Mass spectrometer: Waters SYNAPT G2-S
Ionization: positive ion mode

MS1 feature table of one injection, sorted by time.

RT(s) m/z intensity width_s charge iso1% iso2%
583 823.5286 4.7e3 30 - - -
583 503.3320 4.4e3 21 - - -
583 175.1480 3.2e3 33 - - -
583 716.4415 3.2e3 30 - - -
583 782.5043 2.9e3 35 - - -
583 825.6160 2.9e3 68 - - -
586 622.4042 3.2e4 21 - - -
586 311.2546 2.2e4 16 - - -
586 644.3864 1.5e4 16 - - -
586 566.3421 1.0e4 16 - - -
586 686.4339 7.4e3 16 - - -
586 170.0964 5.3e3 64 - - -
591 580.3576 8.3e3 21 - - -
591 818.6023 4.1e3 42 - - -
595 804.5476 5.4e5 26 1 44 -
595 806.5612 3.4e5 17 1 39 -
595 754.5318 1.4e5 17 1 42 19
595 830.5626 1.3e5 17 1 48 19
595 834.5947 1.1e5 29 1 45 17
595 369.3500 8.3e4 17 1 27 -
595 732.5497 6.3e4 17 1 43 -
595 822.5332 5.4e4 17 - - -
595 824.5519 2.8e4 34 - - -
595 846.5371 2.6e4 29 1 52 -
595 538.3833 1.6e4 21 - - -
595 828.5459 1.5e4 47 1 51 -
595 745.4741 1.4e4 51 1 47 -
595 816.5336 1.3e4 29 - - -
595 812.5015 1.3e4 13 1 36 -
595 747.4882 8.7e3 21 - - -
595 843.5656 5.3e3 30 - - -
595 846.5920 5.1e3 25 - - -
595 749.5052 4.9e3 47 - - -
595 796.5786 4.9e3 51 1 53 -
595 682.4007 4.8e3 21 - - -
595 772.5134 4.7e3 17 - - -
595 695.4586 4.5e3 29 - - -
595 840.5818 4.3e3 17 - - -
595 761.4472 3.3e3 68 - - -
595 775.5166 3.0e3 21 - - -
595 842.5080 3.0e3 17 - - -
600 784.5796 1.8e5 25 1 43 -
600 678.4669 4.4e3 34 - - -
603 824.5397 4.2e3 29 - - -
608 758.5659 8.7e5 33 1 42 11
608 781.0481 5.9e3 32 1 22 -
620 780.5481 8.1e5 17 1 43 -
620 796.5217 1.8e5 17 1 42 18
620 721.4741 1.9e4 17 1 38 -
620 828.5320 7.1e3 32 - - -
620 823.5437 7.0e3 24 - - -
620 844.5194 6.3e3 20 1 43 -
620 737.4474 5.5e3 17 - - -
620 755.5369 3.4e3 25 - - -
624 848.5354 1.0e4 17 1 54 -
624 846.5546 7.9e3 37 1 38 21
624 812.4958 6.2e3 25 - - -
624 802.5315 4.2e3 21 - - -
624 838.5584 4.1e3 21 - - -
624 810.5224 4.0e3 13 - - -
624 788.5399 3.1e3 28 1 42 -
628 738.4685 1.0e4 21 - - -
628 758.5007 4.1e3 17 - - -
632 650.4159 1.0e4 28 - - -
640 796.5792 3.6e3 28 - - -
640 774.5961 3.1e3 53 - - -
648 834.5960 3.1e4 28 1 55 15
648 641.5079 1.4e4 20 1 43 -
648 657.4818 1.0e4 20 1 43 -
652 615.4924 1.6e4 16 1 39 -
652 631.4664 1.2e4 16 1 34 -
660 829.5124 3.1e3 12 - - -
665 790.5533 2.0e4 20 1 41 -
665 812.5359 1.3e4 15 1 47 -
665 772.5457 5.1e3 15 - - -
665 643.5219 4.1e3 24 1 44 -
665 836.5325 3.5e3 20 - - -
665 828.5076 3.5e3 33 - - -
665 312.3254 3.1e3 17 - - -
665 815.5545 2.9e3 45 - - -
669 818.5229 2.1e4 20 - - -
669 816.5469 1.8e4 33 - - -
669 838.5550 1.7e4 25 1 25 -
669 804.4966 1.7e4 20 - - -
669 796.5139 1.6e4 17 1 42 -
669 794.5315 1.1e4 20 1 13 19
669 824.5364 1.1e4 24 - - -
669 802.5231 7.3e3 17 - - -
669 813.4882 5.9e3 24 - - -
669 846.5469 5.7e3 20 - - -
669 808.5583 3.4e3 24 - - -
672 772.5198 1.2e4 24 - - -
672 764.5213 9.0e3 15 - - -
672 780.5090 6.9e3 15 1 16 -
672 617.5075 4.7e3 20 1 51 -
672 633.4813 4.0e3 15 - - -
672 772.5023 3.8e3 45 - - -
672 783.5636 3.1e3 15 - - -
677 620.4066 6.0e3 24 - - -
677 828.5492 3.9e3 20 1 58 -
689 814.5374 5.5e3 56 1 46 -
689 628.5285 3.7e3 16 - - -
693 778.5337 3.4e3 49 - - -
708 708.5076 9.7e4 13 1 45 12
708 685.4316 2.8e4 13 1 46 11
708 804.5493 1.9e4 36 1 54 -
708 701.4050 1.6e4 16 1 51 16
708 664.4532 1.5e4 13 - - -
708 826.5314 8.4e3 36 1 51 19
708 842.5064 3.7e3 40 1 65 -
713 830.5651 2.8e4 23 1 47 -
717 754.5334 2.9e3 56 1 36 -
721 848.5528 6.7e3 45 1 47 -
725 810.5965 2.7e4 53 1 50 16
741 849.5559 2.8e3 48 - - -
753 780.5496 4.2e4 25 1 45 -
753 802.5320 1.7e4 20 1 48 -
753 818.5056 8.8e3 20 1 51 -
753 742.5187 3.1e3 25 - - -
765 730.5337 4.7e3 25 1 33 -
773 269.2260 5.8e3 20 1 18 -
793 124.0868 7.3e3 33 1 8 -
793 128.1433 4.5e3 17 - - -
793 102.1277 3.7e3 17 - - -
798 103.9555 1.5e4 17 - - -
798 144.9821 8.1e3 21 - - -
798 105.9539 6.8e3 21 - - -
798 146.9802 3.4e3 24 - - -
806 768.5493 7.4e5 13 1 43 14
806 782.5638 6.9e5 16 1 44 12
806 806.5644 6.8e5 16 1 45 -
806 790.5314 6.4e5 16 1 44 23
806 808.5779 5.6e5 16 1 41 -
806 760.5806 4.0e5 16 1 42 14
806 828.5472 3.7e5 12 1 46 -
806 786.5963 3.5e5 16 1 44 -
806 804.5466 2.4e5 16 1 45 -
806 788.6101 2.1e5 16 1 39 9
806 810.5922 2.0e5 16 1 36 18
806 756.5488 1.9e5 16 1 43 19
806 830.5594 1.8e5 16 1 38 -
806 844.5209 1.3e5 12 - - -
806 627.5307 1.3e5 13 1 41 11
806 764.5174 1.3e5 13 1 44 -
806 806.5056 1.2e5 16 1 43 -
806 778.5313 9.8e4 12 1 44 -
806 832.5779 9.3e4 16 1 40 -
806 786.4995 8.8e4 21 1 44 -
806 798.5362 8.1e4 12 - - -
806 812.5143 7.6e4 21 - - -
806 766.5306 7.3e4 13 1 36 -
806 824.5519 7.2e4 16 - - -
806 846.5297 7.2e4 21 1 37 -
806 814.5289 5.8e4 29 1 41 4
806 780.5469 5.6e4 16 1 42 -
806 826.5641 5.0e4 12 - - -
806 744.5485 4.8e4 13 1 43 15
806 814.6267 3.6e4 16 1 48 -
806 794.5059 3.5e4 16 1 50 44
806 734.5647 3.3e4 16 1 41 -
806 834.5921 3.2e4 16 1 45 -
806 788.5134 3.1e4 16 1 36 -
806 740.5162 3.0e4 13 1 45 -
806 738.5007 2.8e4 16 1 46 -
806 802.5309 2.5e4 16 - - -
806 836.6085 2.5e4 16 - - -
806 762.5010 2.3e4 16 1 45 -
806 623.4989 2.1e4 13 1 45 -
806 800.5427 2.1e4 16 - - -
806 742.5326 2.0e4 17 1 44 -
806 184.0726 1.6e4 13 - - -
806 815.6942 1.5e4 13 - - -
806 785.6475 1.3e4 16 - - -
806 649.5132 1.3e4 13 - - -
806 718.5327 1.3e4 17 1 27 -
806 730.5343 1.2e4 16 1 46 -
806 752.5164 1.2e4 21 - - -
806 817.5474 1.2e4 25 1 60 -
806 651.5291 1.1e4 13 1 40 -
806 703.5694 1.0e4 16 - - -
806 603.5308 8.8e3 13 1 44 -
806 575.4996 7.1e3 17 - - -
806 625.5132 6.6e3 16 - - -
806 754.5312 5.8e3 16 1 36 -
806 653.5444 4.9e3 16 - - -
806 785.4429 4.7e3 17 - - -
806 739.4597 4.2e3 16 - - -
806 544.2630 4.1e3 16 - - -
806 787.4555 4.0e3 17 1 31 -
810 716.5174 2.0e4 17 1 46 -
810 764.4576 1.1e4 12 - - -
810 385.2721 8.8e3 16 - - -
810 341.3034 7.8e3 12 - - -
810 787.5154 5.7e3 21 - - -
810 759.4225 4.1e3 12 - - -
810 814.5181 4.0e3 29 1 36 -
814 359.1650 1.6e4 12 - - -
814 141.9584 1.3e4 29 - - -
814 587.2297 5.6e3 12 - - -
814 108.9614 3.8e3 17 - - -
814 623.3133 3.5e3 12 - - -
814 193.9294 2.8e3 12 - - -
819 113.9636 7.6e4 32 1 5 -
819 111.9683 3.7e3 37 - - -
822 241.8833 1.3e4 17 - - -
822 213.8885 8.5e3 17 - - -
822 184.8845 3.7e3 17 - - -
822 156.8897 3.1e3 17 - - -
827 131.9297 9.5e3 17 - - -
827 133.9277 4.1e3 17 - - -
839 137.9875 2.6e4 56 - - -
842 262.8566 3.3e3 43 - - -
